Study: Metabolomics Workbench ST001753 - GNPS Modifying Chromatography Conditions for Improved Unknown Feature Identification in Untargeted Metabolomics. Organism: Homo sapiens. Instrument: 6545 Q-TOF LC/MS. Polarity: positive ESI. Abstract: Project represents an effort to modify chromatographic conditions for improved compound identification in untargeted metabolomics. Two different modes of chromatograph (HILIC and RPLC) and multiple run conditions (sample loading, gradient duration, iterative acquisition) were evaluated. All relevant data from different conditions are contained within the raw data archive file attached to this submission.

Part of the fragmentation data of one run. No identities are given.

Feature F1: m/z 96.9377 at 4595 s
#1 51.024 / 22
#2 54.034 / 83
#3 54.937 / 51
#4 55.943 / 62
#5 55.954 / 28
#6 68.078 / 9
#7 80.051 / 100
#8 82.052 / 77
#9 82.077 / 6

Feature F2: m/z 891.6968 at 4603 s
#1 64.977 / 4
#2 85.065 / 3
#3 158.959 / 3
#4 342.979 / 4
#5 456.856 / 1
#6 591.489 / 2
#7 673.154 / 1
#8 687.809 / 2
#9 713.453 / 1
#10 823.607 / 2
#11 891.684 / 100

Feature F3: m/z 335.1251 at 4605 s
#1 68.996 / 17
#2 166.087 / 21
#3 193.084 / 4
#4 197.121 / 6
#5 246.054 / 16
#6 258.061 / 17
#7 258.994 / 18
#8 277.180 / 27
#9 289.076 / 36
#10 303.134 / 18
#11 303.221 / 7
#12 305.030 / 19
#13 317.257 / 5
#14 335.126 / 100

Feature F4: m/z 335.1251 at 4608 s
#1 91.055 / 9
#2 117.958 / 9
#3 227.895 / 27
#4 227.935 / 2
#5 247.166 / 24
#6 247.201 / 3
#7 258.987 / 2
#8 261.140 / 3
#9 275.004 / 3
#10 303.231 / 19
#11 315.095 / 5
#12 335.126 / 100

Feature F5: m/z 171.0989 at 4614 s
#1 52.939 / 21
#2 66.950 / 55
#3 69.032 / 36
#4 70.984 / 21
#5 83.085 / 34
#6 93.971 / 82
#7 96.936 / 100
#8 97.937 / 63
#9 98.960 / 49
#10 123.978 / 15
#11 143.056 / 8

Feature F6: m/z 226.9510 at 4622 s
#1 46.987 / 11
#2 90.976 / 100
#3 113.062 / 4
#4 137.010 / 13
#5 167.017 / 7
#6 197.030 / 6

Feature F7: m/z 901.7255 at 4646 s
#1 226.947 / 1
#2 265.248 / 1
#3 317.244 / 1
#4 363.920 / 1
#5 411.266 / 1
#6 601.419 / 1
#7 601.521 / 6
#8 602.519 / 12
#9 603.526 / 3
#10 604.536 / 3
#11 714.263 / 1
#12 740.612 / 1
#13 767.016 / 1
#14 833.973 / 1
#15 884.770 / 1
#16 886.002 / 1
#17 901.724 / 100

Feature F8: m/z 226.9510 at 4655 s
#1 57.070 / 6
#2 90.977 / 100
#3 94.981 / 8
#4 107.975 / 7
#5 167.017 / 20
#6 167.861 / 10

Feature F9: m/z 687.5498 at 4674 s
#1 82.946 / 100
#2 319.213 / 16
#3 336.931 / 80
#4 336.969 / 13
#5 356.072 / 13
#6 359.075 / 13
#7 414.890 / 27
#8 415.818 / 22
#9 429.091 / 81
#10 433.098 / 13
#11 442.298 / 47
#12 482.962 / 21
#13 484.857 / 17
#14 489.114 / 18
#15 494.417 / 37
#16 607.060 / 18
#17 612.982 / 13
#18 647.008 / 15

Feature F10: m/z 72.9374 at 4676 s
#1 42.035 / 6
#2 43.019 / 24
#3 43.054 / 5
#4 44.050 / 11
#5 45.053 / 23
#6 46.066 / 9
#7 55.935 / 80
#8 58.066 / 20
#9 70.067 / 9
#10 72.937 / 100

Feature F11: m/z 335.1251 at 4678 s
#1 64.979 / 28
#2 151.099 / 31
#3 203.087 / 50
#4 205.016 / 5
#5 223.038 / 13
#6 299.196 / 7
#7 303.136 / 10
#8 303.228 / 39
#9 303.281 / 3
#10 335.126 / 100

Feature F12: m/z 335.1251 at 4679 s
#1 63.021 / 22
#2 69.072 / 35
#3 90.976 / 26
#4 129.050 / 26
#5 151.032 / 30
#6 151.055 / 4
#7 154.989 / 41
#8 171.925 / 5
#9 237.162 / 12
#10 317.075 / 10
#11 335.124 / 100
